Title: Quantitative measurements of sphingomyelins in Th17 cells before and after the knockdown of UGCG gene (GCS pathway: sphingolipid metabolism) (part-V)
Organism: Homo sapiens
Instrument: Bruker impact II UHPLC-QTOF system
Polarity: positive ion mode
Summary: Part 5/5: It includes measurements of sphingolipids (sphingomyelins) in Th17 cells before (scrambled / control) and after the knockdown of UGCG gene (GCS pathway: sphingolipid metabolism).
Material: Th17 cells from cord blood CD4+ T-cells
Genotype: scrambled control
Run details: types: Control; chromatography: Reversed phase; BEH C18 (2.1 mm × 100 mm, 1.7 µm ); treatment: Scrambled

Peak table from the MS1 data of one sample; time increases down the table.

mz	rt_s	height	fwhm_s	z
848.510	789	8.4e2	149	-
266.959	790	7.5e2	52	-
521.327	792	9.4e2	106	-
233.888	794	1.0e3	75	-
413.304	794	8.0e2	49	-
347.313	796	8.7e2	68	-
371.314	796	8.2e2	123	-
343.838	796	2.5e3	382	-
371.255	796	1.0e3	145	-
326.206	796	7.7e2	15	-
225.205	798	1.6e3	160	-
210.897	800	2.8e3	410	-
708.485	800	7.9e2	13	-
331.246	801	8.7e2	5	-
284.292	802	8.6e2	15	-
491.306	803	7.8e2	57	-
444.329	804	7.7e2	106	-
541.446	804	7.5e2	55	-
297.238	804	8.6e2	131	-
360.293	806	1.4e3	390	-
242.283	806	4.0e3	514	-
288.217	806	9.2e2	111	-
466.249	806	7.6e2	106	-
549.413	807	7.6e2	60	-
497.421	810	8.0e2	35	-
518.231	810	7.8e2	286	-
547.399	810	7.8e2	102	-
483.378	813	8.4e2	63	-
510.294	813	8.0e2	27	-
371.238	814	8.0e2	8	-
714.527	815	7.7e2	85	-
266.958	815	8.2e2	28	-
214.250	816	8.9e2	25	-
736.571	817	7.8e2	72	-
245.901	819	8.8e2	69	-
220.892	819	2.4e3	399	-
347.312	819	7.5e2	90	-
266.282	820	8.6e2	102	-
897.405	822	9.5e2	312	-
283.173	823	1.0e3	54	-
790.585	823	8.9e2	352	-
326.842	823	8.7e2	296	-
313.319	824	4.8e3	528	-
212.895	827	4.4e3	393	-
284.328	827	9.3e2	112	-
703.504	828	8.3e2	10	-
234.915	829	1.4e3	115	-
289.254	830	8.1e2	95	-
557.442	830	9.8e2	73	-
238.084	830	8.3e2	130	-
760.458	831	7.8e2	56	-
293.015	832	9.2e2	135	-
878.131	833	7.9e2	43	-
216.017	833	8.4e2	66	-
724.508	834	8.6e2	50	-
289.037	834	8.0e2	16	-
224.889	835	1.7e3	256	-
601.468	835	7.8e2	72	-
284.292	836	8.9e2	97	-
328.382	836	7.8e2	73	-
556.439	837	2.3e3	548	-
708.486	837	7.5e2	29	-
279.092	838	2.0e3	510	-
384.330	839	7.5e2	142	-
359.295	840	2.4e3	394	-
341.840	840	1.9e3	374	-
246.874	840	8.0e2	182	-
419.312	841	7.5e2	91	-
368.217	841	8.3e2	104	-
587.363	842	8.5e2	123	-
510.294	842	7.7e2	70	-
736.570	843	8.0e2	14	-
289.037	847	8.2e2	13	-
615.483	847	9.0e2	82	-
268.921	849	8.7e2	185	-
269.963	851	7.5e2	52	-
442.335	851	7.8e2	12	-
262.104	851	7.7e2	311	-
332.101	853	8.4e2	41	-
357.297	853	7.5e2	61	-
326.206	856	8.4e2	11	-
563.439	858	7.5e2	21	-
233.888	860	8.2e2	81	-
688.516	860	9.3e2	90	-
266.922	860	9.0e2	104	-
439.379	861	8.9e2	105	-
607.448	861	7.6e2	45	-
245.900	861	8.0e2	49	-
267.966	862	7.9e2	58	-
475.315	862	7.5e2	75	-
577.331	863	7.8e2	92	-
222.890	865	3.9e3	408	-
425.362	865	1.0e3	20	-
226.104	867	8.2e2	333	-
317.302	867	8.2e2	22	-
371.238	868	7.7e2	8	-
498.897	869	8.4e2	52	-
333.278	872	7.9e2	40	-
228.266	875	9.6e2	56	-
442.335	877	8.3e2	57	-
451.218	880	8.5e2	24	-
266.958	880	7.6e2	50	-
236.914	882	1.5e3	325	-
258.276	883	9.5e2	85	-
266.281	883	7.6e2	45	-
529.862	892	7.5e2	17	-
230.210	897	2.5e3	241	-
237.910	898	4.8e3	407	-
387.230	898	1.2e3	16	-
615.451	898	8.7e2	26	-
293.014	898	7.9e2	17	-
615.482	899	8.1e2	50	-
228.266	906	1.1e3	28	-
194.884	906	1.6e3	384	-
371.237	907	7.9e2	19	-
553.364	908	9.0e2	12	-
430.910	909	4.7e3	3	-
378.897	909	2.9e3	2	-
310.910	909	2.0e3	23	-
269.963	909	2.0e3	3	-
398.245	909	1.7e3	32	-
258.897	909	1.7e3	3	-
309.969	909	1.7e3	2	-
498.897	909	1.5e3	2	-
360.359	909	1.5e3	18	-
256.938	909	1.4e3	2	-
323.985	909	1.3e3	2	-
281.902	909	1.3e3	5	-
383.275	909	1.2e3	5	-
566.885	909	1.2e3	3	-
531.862	909	1.2e3	2	-
314.883	909	1.2e3	4	-
514.871	909	1.1e3	3	-
874.728	909	1.1e3	8	-
418.045	909	1.0e3	11	-
593.437	909	1.0e3	9	-
277.907	909	8.9e2	8	-
659.478	909	8.9e2	143	-
846.696	909	8.4e2	23	-
345.894	909	7.8e2	5	-
243.899	909	5.6e3	2	-
257.914	909	5.0e3	2	-
532.797	909	4.6e3	2	-
325.902	909	4.4e3	2	-
534.796	909	4.4e3	2	-
327.859	909	4.3e3	3	1
240.964	909	4.1e3	3	-
294.936	909	4.1e3	9	-
760.579	909	3.7e3	3	1
396.823	909	3.5e3	2	-
515.847	909	3.4e3	2	-
398.821	909	3.3e3	2	-
463.835	909	3.0e3	2	-
732.548	909	2.9e3	2	1
395.847	909	2.7e3	2	-
461.876	909	2.7e3	2	-
259.913	909	2.4e3	2	-
706.533	909	2.2e3	4	1
295.953	909	2.2e3	2	-
548.771	909	2.2e3	2	-
376.939	909	2.1e3	2	-
339.918	909	2.0e3	2	-
245.897	909	2.0e3	2	-
446.884	909	1.9e3	2	-
583.833	909	1.9e3	2	-
444.925	909	1.9e3	2	-
475.892	909	1.8e3	2	-
517.847	909	1.7e3	3	-
267.965	909	1.7e3	4	-
279.873	909	1.7e3	3	-
529.862	909	1.7e3	2	-
341.875	909	1.6e3	2	-
271.930	909	1.3e3	3	-
463.874	909	1.3e3	2	-
407.904	909	1.1e3	2	-
531.822	909	1.1e3	3	-
666.428	909	1.1e3	6	-
477.850	909	1.1e3	4	-
717.585	909	1.0e3	4	-
786.591	909	9.8e2	3	-
703.409	909	9.6e2	37	-
412.225	909	9.4e2	7	-
599.810	909	9.4e2	3	-
308.951	909	9.2e2	4	-
365.102	909	9.2e2	6	-
291.924	909	9.0e2	5	-
244.899	909	8.6e2	7	-
789.616	909	7.8e2	9	-
694.461	909	7.7e2	19	-
382.273	910	2.6e3	389	-
226.189	910	2.1e3	4	-
277.876	910	1.9e3	3	-
324.843	910	1.6e3	180	-
244.199	910	1.5e3	4	-
322.845	910	1.2e3	260	-
756.545	910	1.2e3	4	-
686.432	910	8.8e2	9	-
281.231	910	8.7e2	2	-
242.184	910	8.5e2	2	-
220.177	910	7.7e2	3	-
441.333	910	1.9e3	8	-
457.307	910	1.2e3	11	-
224.173	910	1.2e3	3	-
765.442	910	1.2e3	3	-
725.551	910	1.1e3	6	1
283.247	910	1.0e3	3	-
812.536	910	1.0e3	4	-
663.542	910	9.6e2	3	-
491.213	910	9.2e2	4	-
326.205	910	8.4e2	19	-
604.293	910	7.7e2	5	1
684.388	910	7.6e2	4	-
762.523	911	1.7e3	5	1
397.307	911	1.4e3	3	-
382.683	911	9.5e2	5	2
657.268	911	9.3e2	4	-
579.530	911	8.6e2	3	-
790.553	911	4.2e3	4	1
666.502	911	1.7e3	3	1
551.499	911	1.4e3	4	1
814.552	911	1.0e3	5	1
788.538	911	8.5e2	4	1
675.279	912	1.4e3	4	1
258.107	912	1.4e3	4	-
675.326	912	9.3e2	3	1
519.227	912	7.8e2	4	-
235.116	913	1.1e3	5	-
268.102	913	9.3e2	5	-
674.380	913	8.3e2	3	1
210.896	916	8.2e2	4	-
233.912	916	4.1e3	6	1
212.894	916	1.3e3	5	-
237.909	916	1.0e3	6	-
226.985	916	8.6e2	3	-
220.892	916	8.0e2	3	-
214.914	917	9.4e2	5	-
244.876	918	2.7e3	13	-
246.874	919	1.3e3	11	-
275.004	919	8.0e2	26	-
242.878	919	2.4e3	14	-
221.859	919	1.3e3	13	-
219.861	919	9.0e2	13	-
243.906	919	7.7e2	7	-
261.100	920	1.2e3	9	1
232.903	920	8.0e2	5	-
256.903	920	4.7e3	8	-
228.907	920	3.6e3	8	-
287.021	920	2.8e3	25	-
230.905	921	3.8e3	8	-
233.887	921	2.6e3	8	-
243.883	921	1.7e3	8	-
266.922	921	1.5e3	6	-
273.005	921	1.5e3	17	-
289.036	921	9.6e2	9	-
250.037	921	8.1e2	8	-
289.020	922	1.6e3	22	1
283.047	922	1.3e3	17	-
291.052	922	1.2e3	19	-
268.919	922	1.2e3	7	-
288.024	922	8.2e2	18	-
232.901	923	8.2e2	10	-
288.055	923	1.2e3	13	-
341.771	925	1.1e3	15	-
249.881	926	8.4e2	12	-
279.874	927	1.4e3	19	-
277.875	930	1.8e3	17	-
268.915	931	9.7e2	8	-
258.897	936	9.4e2	27	-
252.948	939	1.0e3	22	-
268.920	942	1.1e3	19	-
635.868	943	7.8e2	23	-
284.896	944	2.9e3	34	-
268.919	960	9.0e2	19	-
241.094	967	8.2e2	12	-
215.115	1017	7.8e2	13	-
